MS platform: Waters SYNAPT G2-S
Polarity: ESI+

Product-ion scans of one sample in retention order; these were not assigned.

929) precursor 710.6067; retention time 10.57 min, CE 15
strong (>30%): 703.0771 697.6301 680.6697 693.7836 685.8308 607.7492 701.9259 89.0578 687.0256 444.2784 389.2297 702.2681 706.5706 429.2723

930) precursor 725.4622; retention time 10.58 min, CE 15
strong (>30%): 688.2375 679.5280 542.4991 543.4865 715.6451 594.8798 689.0883 704.5410 363.8914 485.8011 555.8300 545.3318 714.2888 666.4756

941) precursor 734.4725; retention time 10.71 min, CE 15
strong (>30%): 734.4755 184.0729 522.5742 668.1664 435.9388 593.1218 655.4152 698.4415 641.4186 732.9491
medium (5-30%): 730.7900 487.3832 617.7059 694.4407

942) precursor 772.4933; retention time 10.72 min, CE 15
strong (>30%): 446.2784 625.8723 665.8081 764.1850 766.8144 184.0766 772.4821 573.3485 184.0715 519.0778 721.9352 770.7244 756.2248 758.6659

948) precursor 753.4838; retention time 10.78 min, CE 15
strong (>30%): 753.4798 585.8679 158.9323 736.7999 732.2512 547.8478
medium (5-30%): 547.0244 631.8787 741.2791 579.5826 749.5382 729.4579 741.6324 594.6371

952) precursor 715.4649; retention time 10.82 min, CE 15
strong (>30%): 701.0391 700.4551 685.8230 680.4367 705.7053 470.2996 689.5999 665.3923 615.3799 648.1551 136.0524 601.4609 357.8791 520.6525

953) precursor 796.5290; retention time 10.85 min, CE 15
strong (>30%): 796.5289 184.0738 737.4543
medium (5-30%): 673.5166 739.4620 738.4644 584.8648 713.1945 445.2738 701.9515 642.0153 761.4845 764.5377 681.9307

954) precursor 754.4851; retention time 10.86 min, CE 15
strong (>30%): 184.0717 328.2117 726.4474 752.9409 563.1722 596.3693 559.3392 660.5531 680.9093 455.9445 752.8029 564.5779 679.4311 606.1429

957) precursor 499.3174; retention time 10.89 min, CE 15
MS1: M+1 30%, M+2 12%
strong (>30%): 499.3222 499.3125 387.0858 358.3200 281.1430 466.7944 361.1049 295.0902 325.8677 373.8158 192.7680 495.1263 197.1124 296.8273

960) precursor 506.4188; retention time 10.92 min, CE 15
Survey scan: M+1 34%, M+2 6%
strong (>30%): 340.2662
medium (5-30%): 295.2054 341.2653 109.1022 438.1389 225.2056 172.1245 197.1364 296.2213 215.1042 237.1863 441.7621 163.1523 207.1223

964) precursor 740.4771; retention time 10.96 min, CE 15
strong (>30%): 708.0143 692.0870 630.4071 738.4560 729.8694 732.7006 524.3384 539.4540 722.4601 709.0447 712.2228 691.6918 500.2732 732.5566

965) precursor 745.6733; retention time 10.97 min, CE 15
strong (>30%): 595.5153 493.5076 719.4641 538.3576 683.1893 518.3196 503.9844 603.3707 662.5853 345.1891 386.2434 743.7394 726.4624 445.9570

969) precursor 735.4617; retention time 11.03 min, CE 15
strong (>30%): 735.4614 714.0992 720.8582 725.0411 720.2716 591.8790 720.6519 521.2174 350.2216
medium (5-30%): 709.2870 650.9019 727.9611 727.8154 500.9657

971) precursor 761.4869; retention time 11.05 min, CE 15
strong (>30%): 761.4850 184.0724 746.1374
medium (5-30%): 594.9397 362.7189 614.9899 592.3503 653.6167 753.4494 733.6241 693.0306 680.9200 632.3985 709.0593

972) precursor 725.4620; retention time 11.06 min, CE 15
strong (>30%): 468.2864 311.2941 679.8435 606.5369 704.2606 493.2911 716.9526 665.7513 625.3984 715.0605 543.4903 519.9758 570.0209 630.7261

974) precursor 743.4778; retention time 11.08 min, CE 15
strong (>30%): 732.0536 727.7811 184.0734 732.2604 734.1266 372.9037 525.9052 738.8579 729.8392 650.4033 733.2570 266.1468 586.1606 715.0714

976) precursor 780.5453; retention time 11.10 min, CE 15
strong (>30%): 780.5472 597.4786 721.4772
medium (5-30%): 184.0745 146.9834 597.4904 753.6166 721.1982 722.4778 598.4757 772.0894 767.2863 740.0609 668.0268

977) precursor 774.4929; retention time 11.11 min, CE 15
strong (>30%): 774.4942 684.9321 771.2346 184.0734 745.2911 677.9293 764.4844 763.2811 766.6310 754.1169 752.7431 761.6617 655.2393 747.8700

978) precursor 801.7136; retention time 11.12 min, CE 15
strong (>30%): 184.0739 789.8337 799.7626 611.8829 475.2980 394.2466 796.3809 657.2402 598.5703 789.9861 791.2902 504.3308 647.9332 583.5622

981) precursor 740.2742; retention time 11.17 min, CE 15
strong (>30%): 678.4483 736.4733 351.2107 164.1516 293.1954 720.2049 740.2682 721.4453 631.0744 600.3804 687.2482 730.0466 425.2599 713.6653

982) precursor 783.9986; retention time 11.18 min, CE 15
strong (>30%): 184.0733
medium (5-30%): 733.9667 185.0802 753.2631 200.7856 705.0196 770.3015 255.7126 409.7499 544.6654 451.2755 565.4144 773.2965 251.1737

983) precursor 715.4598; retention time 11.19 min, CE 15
strong (>30%): 449.6844 703.6458 702.8563 653.5872 670.0054 89.0605 136.0793 481.0439 558.6788 713.6783 488.9691 646.8862 179.1157 199.0976

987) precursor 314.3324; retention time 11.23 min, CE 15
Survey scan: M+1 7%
strong (>30%): 314.3334
weak (<5%): 116.1064 92.9907 102.0922 187.0777 172.1687 79.8905 91.0570 306.8395 166.9901 102.0876 173.1681 273.1291 156.9498

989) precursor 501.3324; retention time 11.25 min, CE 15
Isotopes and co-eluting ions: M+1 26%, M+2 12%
strong (>30%): 264.2650 495.3156 371.2266 501.3340 377.9637 363.1457 379.8781 431.3418 242.9321 312.2536 481.1072 304.2685 302.1855 318.9218

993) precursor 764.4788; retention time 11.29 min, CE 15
strong (>30%): 764.4725 760.4735 733.3162 493.2964 764.4866 675.3136 732.5285 688.4232 660.4092 756.9576 552.6874 471.2027 532.3363 679.7662

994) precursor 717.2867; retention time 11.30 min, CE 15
strong (>30%): 564.5470 685.4370 717.2877 702.6465 665.4254 595.5739 537.3349 651.3965 714.4585 659.6084 670.1729 652.0602 706.2517 683.7555

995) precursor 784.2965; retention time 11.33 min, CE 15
strong (>30%): 184.0734
medium (5-30%): 492.3092 760.4911 715.5625 752.5082 562.5394 580.8760 524.0655 762.1374 782.4971 752.9527 757.8151 596.8918 418.2451

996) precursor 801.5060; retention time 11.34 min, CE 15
strong (>30%): 687.6420 184.0751 801.5095 790.7053 462.7689 741.7258 692.0922 731.9818 730.7097 607.3559 768.7957 766.0661 716.6935 636.7344

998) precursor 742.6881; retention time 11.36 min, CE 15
strong (>30%): 562.3551 668.6054 723.7385 691.4274 740.8735 723.4457 622.2351 285.1772 494.9919 588.0287 600.7255 655.4170 391.2400 733.7861

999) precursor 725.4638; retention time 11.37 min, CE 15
strong (>30%): 721.1848 674.9228 688.7675 704.8167 601.5699 725.4562 660.4022 587.0298 612.0750 507.9808 692.2402 651.8274 659.4964 451.2756

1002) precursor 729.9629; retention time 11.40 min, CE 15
strong (>30%): 717.8470 638.3975 718.9515 712.0721 606.0511 715.0733 715.2933 661.8043 721.6392 712.7011 432.2635 518.9128 717.6552 708.2540

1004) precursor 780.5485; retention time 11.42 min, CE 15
strong (>30%): 780.5424 755.3229 597.4924 724.2872 184.0719 597.4777 746.2928 721.4813 733.2563 142.1822 576.9521 721.2857
medium (5-30%): 643.4290 723.4854

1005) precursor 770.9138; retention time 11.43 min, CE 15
strong (>30%): 184.0739 550.3272
medium (5-30%): 766.4698 684.0983 632.4006 745.4507 762.8009 725.8646 755.4740 654.4301 743.2780 750.5055 756.2123 751.1223

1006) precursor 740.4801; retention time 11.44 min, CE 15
strong (>30%): 719.2646 442.8688 610.8870 693.9333 283.2611 730.1703 481.3019 694.1201 668.4259 737.7150 600.9670 738.9440 433.2392 602.5223

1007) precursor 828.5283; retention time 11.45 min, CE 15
strong (>30%): 828.5322 800.4932 673.4359 639.6630 811.3981 549.0910
medium (5-30%): 794.4984 615.2440 749.4321 816.6896 788.8357 692.4662 724.9294 814.6065

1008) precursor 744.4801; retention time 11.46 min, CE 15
strong (>30%): 636.5290 744.4786 680.7549 581.6447 184.0743 659.4131 693.6309 651.3979 566.3462 734.3000 703.7588 729.4205 736.8065 638.2726

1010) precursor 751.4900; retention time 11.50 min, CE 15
strong (>30%): 555.1006 683.0172 723.6767 723.6033 397.8651 630.1407 738.4636 624.8936 746.2269 326.8722 707.9647 690.9260 721.2423 738.7510

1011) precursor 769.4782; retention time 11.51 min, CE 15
strong (>30%): 184.0745 769.4675 272.8233 755.6876 698.1833 595.3665 732.6549 373.2225 505.3024 661.5905 169.0486 725.8578 755.4570 627.5224

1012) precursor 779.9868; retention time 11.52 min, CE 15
strong (>30%): 764.3068 597.4750 576.5051 765.4843 721.4682 761.5957 459.9566 597.4961 146.9847 716.0771 745.9428 251.1479 708.6324 750.4514

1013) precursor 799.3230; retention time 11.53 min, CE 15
strong (>30%): 184.0742 778.7525 789.1473 797.7199 781.2499 421.5082 360.2097 146.9820 483.9748
medium (5-30%): 647.5806 784.4319 267.8348 301.1668 739.4584

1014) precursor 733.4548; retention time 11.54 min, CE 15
strong (>30%): 715.6857 717.4316 714.8493 685.0248 524.9613 640.3856 526.3374 721.4612 654.6528 563.9551 733.4577 517.9827 364.2307 387.2402

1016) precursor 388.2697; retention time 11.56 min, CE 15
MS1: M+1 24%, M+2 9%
strong (>30%): 388.2692 88.0220
medium (5-30%): 119.9947 206.0833 363.8858 118.0124 97.0456 187.8296 198.8179 302.2253 121.0434 136.9220 345.3985 83.1033

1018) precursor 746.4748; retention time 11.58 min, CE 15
strong (>30%): 485.4672 184.0759 742.7202 746.4655 744.9616 615.7326 655.7663 728.7991 734.8714 219.1727 570.1121 546.1323 710.4147 658.4172

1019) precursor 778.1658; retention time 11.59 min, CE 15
strong (>30%): 721.4747 597.4742 764.0974 765.4489 694.0429 680.9432 486.7996 577.6799 590.3469 715.0081 597.4885 184.0712 769.4653 689.0853

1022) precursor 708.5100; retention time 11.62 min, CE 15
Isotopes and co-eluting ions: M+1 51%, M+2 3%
strong (>30%): 495.2650 663.4526 551.3262 439.2032 607.3907 496.2678 664.4550
medium (5-30%): 383.1395 608.3924 552.3303 440.2041 327.0771 708.5098 665.4633

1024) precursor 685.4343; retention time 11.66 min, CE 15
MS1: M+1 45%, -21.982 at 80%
strong (>30%): 685.4330
weak (<5%): 685.5342

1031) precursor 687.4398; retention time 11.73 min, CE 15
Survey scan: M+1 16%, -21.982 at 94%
strong (>30%): 687.4402
weak (<5%): 451.7106 445.7648 420.4973 660.4105 573.7808 451.2922 429.2826 198.9920 618.0009 549.1140 620.0534 666.0884 133.0876

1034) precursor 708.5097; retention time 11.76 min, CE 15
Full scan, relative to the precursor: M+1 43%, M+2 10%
strong (>30%): 495.2645 663.4519 607.3892 551.3269 439.2015 664.4550 496.2678
medium (5-30%): 608.3923 552.3296 383.1400 440.2051 327.0773 665.4604 497.2700

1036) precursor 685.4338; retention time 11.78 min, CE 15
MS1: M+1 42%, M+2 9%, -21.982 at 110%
strong (>30%): 685.4341
weak (<5%): 643.8669

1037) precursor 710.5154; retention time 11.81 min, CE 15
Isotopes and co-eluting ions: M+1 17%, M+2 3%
strong (>30%): 664.4545 496.2689 552.3307 608.3934 495.2652 440.2047 665.4575
medium (5-30%): 439.2014 609.3958 497.2723 551.3267 384.1431 383.1413 441.2073

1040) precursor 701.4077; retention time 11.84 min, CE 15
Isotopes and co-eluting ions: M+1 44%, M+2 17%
strong (>30%): 701.4077
medium (5-30%): 439.1980 639.6558 184.0739
weak (<5%): 536.5954 295.1841 495.2679 661.4127 650.7299 347.2827 487.4649 621.3833 607.3941 354.9343

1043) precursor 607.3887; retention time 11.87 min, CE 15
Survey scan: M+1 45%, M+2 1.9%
strong (>30%): 495.2676 327.0785 496.2689 495.2572 439.2071 551.3247 383.1369 552.3271
medium (5-30%): 439.1940 440.2044 607.3935 497.2687 383.1472 328.0864

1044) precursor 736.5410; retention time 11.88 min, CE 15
strong (>30%): 621.6401 533.0876 420.8609 607.1556 654.4177 623.3661 630.7271 690.7648 674.1041 551.3270 568.1161 704.1146 726.6370 736.5390

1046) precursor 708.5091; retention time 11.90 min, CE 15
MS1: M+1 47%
strong (>30%): 495.2649 663.4511 551.3273 607.3916 496.2673 439.2011 664.4565
medium (5-30%): 552.3281 663.4636 608.3860 608.4033 383.1428 327.0744 440.2037

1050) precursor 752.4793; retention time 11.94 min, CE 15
strong (>30%): 683.0384 605.8705 700.9462 740.6750 752.4695 699.6422 746.7224 542.3268 626.3766 659.4163 184.0732 735.4240 743.4767 752.4844

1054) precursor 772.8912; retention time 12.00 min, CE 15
strong (>30%): 184.0728
medium (5-30%): 451.4759 520.3335 603.3807 533.3384 646.7867 683.4271 596.1786 760.7058 709.2523 766.1303 468.0435 680.7772 519.3094

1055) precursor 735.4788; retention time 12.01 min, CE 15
strong (>30%): 735.4742 701.4293 341.7037 720.6997 724.1142 691.6860 529.7220 671.3341 599.7164 475.6879 312.1947 660.0001 712.2391 541.1503

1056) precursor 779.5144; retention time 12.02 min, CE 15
strong (>30%): 184.0713 184.0762
medium (5-30%): 680.8474 694.0996 607.3648 736.8036 597.4877 551.5722 769.5730 471.2804 763.5108 598.4887 577.0822 777.4720

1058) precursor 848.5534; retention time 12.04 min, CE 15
strong (>30%): 848.5493 789.4786
medium (5-30%): 790.4809 813.7115 837.3509 841.9033 789.1627 838.9688 771.5991 828.3591 521.8013 381.2388 770.3574 835.3306

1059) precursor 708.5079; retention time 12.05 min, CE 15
strong (>30%): 607.3875 663.4485 495.2663 439.2035 551.3229 552.3235 664.4505 495.2578 608.3895
medium (5-30%): 327.0777 496.2699 663.4639 495.2747 383.1424

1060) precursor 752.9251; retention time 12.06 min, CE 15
strong (>30%): 696.5104 472.6881 740.3101 690.6377 670.0887 730.9564 739.2068 709.5376 699.2383 51.9634 342.9038 539.2037 746.5601 329.1957

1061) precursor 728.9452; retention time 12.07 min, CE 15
strong (>30%): 697.6395 721.4396 629.6339 607.0864 670.4155 697.8358
medium (5-30%): 627.3855 639.6375 612.4020 368.2310 564.8215 528.9866 690.9230 89.0593

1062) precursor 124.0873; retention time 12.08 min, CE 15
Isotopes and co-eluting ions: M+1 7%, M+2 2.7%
strong (>30%): 124.0899
medium (5-30%): 111.6193 87.4633

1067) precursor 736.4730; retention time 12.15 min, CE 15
strong (>30%): 632.0444 513.3200 420.2563 454.5227 671.6099 723.0507 635.3944 513.3551 616.8721 736.4760
medium (5-30%): 550.8226 622.7166 720.5105 575.9385

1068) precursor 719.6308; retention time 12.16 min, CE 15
strong (>30%): 178.1062 378.2390 502.8341 550.6694 715.3011 652.7016 696.9439 678.4302 717.8561 513.9849 623.0504 607.1239 598.3679 685.5189

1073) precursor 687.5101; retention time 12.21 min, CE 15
strong (>30%): 687.5117 461.2792 660.9818 667.3576 604.5783 447.4693 555.0936
medium (5-30%): 681.3187 596.0402 616.6346 352.1573 494.9163 567.0156 615.7272

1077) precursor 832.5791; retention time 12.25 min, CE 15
strong (>30%): 649.5112 832.5734 773.5078 184.0737
medium (5-30%): 650.5256 774.5052 650.5124 651.5173 823.9994 146.9815 577.3626 739.4545 639.4138 641.7942

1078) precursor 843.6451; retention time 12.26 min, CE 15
strong (>30%): 775.2252 702.1734 835.7697 825.2059 753.6228 660.1895 468.0104 551.0913 596.9359 591.3405 447.4664 459.4484 787.2359 786.0024

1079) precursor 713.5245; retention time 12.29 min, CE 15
strong (>30%): 713.5250 704.7725 662.1644 600.6308 317.1713
medium (5-30%): 512.5694 626.8003 436.2578 439.2503 472.5231 701.1882 514.5327 529.5746 184.0735

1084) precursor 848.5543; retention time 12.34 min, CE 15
strong (>30%): 848.5467 789.4749 790.4880 614.8611 782.5546 782.5710 599.4954 783.5714 723.4951
medium (5-30%): 533.3264 567.8392 780.5458 805.9127 838.1125

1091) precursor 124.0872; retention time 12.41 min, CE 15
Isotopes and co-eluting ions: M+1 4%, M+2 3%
strong (>30%): 107.0582

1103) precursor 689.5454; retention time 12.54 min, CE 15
strong (>30%): 689.5460
medium (5-30%): 432.5092
weak (<5%): 489.7086 445.9114 539.8392 313.1458 540.1690 687.8956 492.7742 524.3098 657.4247 316.0197 618.4276 145.1016

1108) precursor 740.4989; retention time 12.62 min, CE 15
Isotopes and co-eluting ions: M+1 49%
strong (>30%): 363.1652 619.4703 662.3932 631.0629 363.1740 708.7841 419.2399 608.4017 579.3429 251.1612 475.2962 213.1100 668.6716 131.1094

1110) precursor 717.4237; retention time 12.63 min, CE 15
strong (>30%): 545.8471 450.5174 497.0552 184.0725 663.9324 577.6200 497.2726 602.7128 338.2082 660.2867 259.1725 543.4417 469.2982 354.3905

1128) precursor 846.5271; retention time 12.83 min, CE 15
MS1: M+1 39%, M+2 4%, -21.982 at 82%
strong (>30%): 786.4570 846.5261 786.4376
medium (5-30%): 787.4464 785.4471 788.4484 787.4662 844.5189 662.4810 789.4718 812.0209 788.4713 499.5183 199.0936

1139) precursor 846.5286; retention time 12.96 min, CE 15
strong (>30%): 846.5254 786.4500 787.4556
medium (5-30%): 788.4573 786.4722 789.4719 829.3172 777.0712 714.4556 662.4662 628.8876 785.4406 624.4981 825.5076

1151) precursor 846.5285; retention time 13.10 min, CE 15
strong (>30%): 786.4557 846.5298 787.4623 787.4465
medium (5-30%): 788.4485 788.4691 662.4673 662.4481 789.4787 624.5115 406.0883 366.8499 785.4533 664.4537

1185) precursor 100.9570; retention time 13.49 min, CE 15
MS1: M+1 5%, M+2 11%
strong (>30%): 81.3931 83.7820 60.5433 75.8321 56.3637 61.3614 88.1576

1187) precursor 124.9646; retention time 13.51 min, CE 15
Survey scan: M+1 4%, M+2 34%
strong (>30%): 117.2673

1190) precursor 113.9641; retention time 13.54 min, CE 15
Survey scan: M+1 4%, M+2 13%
strong (>30%): 85.1139 65.9510 97.0694 97.1365 84.9409 106.8483 73.9324 93.8748 52.9042 70.0122 72.9377 79.9420
medium (5-30%): 79.0982 72.9454

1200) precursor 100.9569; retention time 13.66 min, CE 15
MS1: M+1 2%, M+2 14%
strong (>30%): 75.4873

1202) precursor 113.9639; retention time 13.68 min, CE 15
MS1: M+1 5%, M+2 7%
strong (>30%): 104.9109 98.8992 94.9624 95.9863 96.0284 81.0863 97.1107 93.9811 80.0558 94.8708 103.0526

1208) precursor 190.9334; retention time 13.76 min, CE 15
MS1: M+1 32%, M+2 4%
strong (>30%): 141.1392 128.9383 113.8963 150.9090 170.9137 172.0023 104.9606 71.0455 189.1932 165.8874 170.0016 99.9773 120.1534 171.0733

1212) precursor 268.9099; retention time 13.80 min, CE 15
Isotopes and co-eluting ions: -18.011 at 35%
strong (>30%): 132.9043 169.8695 167.8741 170.8691 150.9156 225.8986 155.8584 235.8237 145.9141
medium (5-30%): 72.9369 144.8645 84.9602 185.8839 143.8640

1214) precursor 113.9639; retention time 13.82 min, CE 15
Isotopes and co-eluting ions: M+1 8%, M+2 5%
strong (>30%): 89.9513 67.0472 63.0441 103.9487

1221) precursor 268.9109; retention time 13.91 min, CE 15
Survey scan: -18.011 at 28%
strong (>30%): 132.9045 155.8555 210.8794 103.1113 148.9173 195.8886 150.9139 184.8638 166.9072 180.9212 168.8689
medium (5-30%): 173.8637 183.8643 156.8886

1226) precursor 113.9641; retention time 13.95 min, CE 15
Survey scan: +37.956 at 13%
strong (>30%): 103.3036 84.7423 112.1215 71.7121 94.5038 63.4183 70.5050 71.6067 90.6112 108.2779
medium (5-30%): 105.4699 60.4073 50.8332 63.9250

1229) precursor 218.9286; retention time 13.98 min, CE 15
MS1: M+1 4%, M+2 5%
strong (>30%): 133.9133 102.9259 143.8562 132.9035 122.9484 168.0412 134.9001 165.0706 102.0479 55.9356 188.0535 143.0762 118.9192 111.8921

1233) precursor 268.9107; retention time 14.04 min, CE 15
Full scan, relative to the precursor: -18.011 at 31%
strong (>30%): 210.8818 186.8831 172.8603 155.8595 191.8873 140.8699 166.9313 71.9278 109.9719 182.8454 188.8808 98.9696 167.9194 192.8671

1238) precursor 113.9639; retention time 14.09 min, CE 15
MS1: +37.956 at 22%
strong (>30%): 86.9126 102.9528 70.0780 94.9233
medium (5-30%): 99.9948

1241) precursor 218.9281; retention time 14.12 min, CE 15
strong (>30%): 133.9121 150.9154 151.9208
medium (5-30%): 118.9229 216.0829 217.0846 199.9266 73.0396 109.0091 122.9492 149.9054 209.8735 134.0092 155.9648
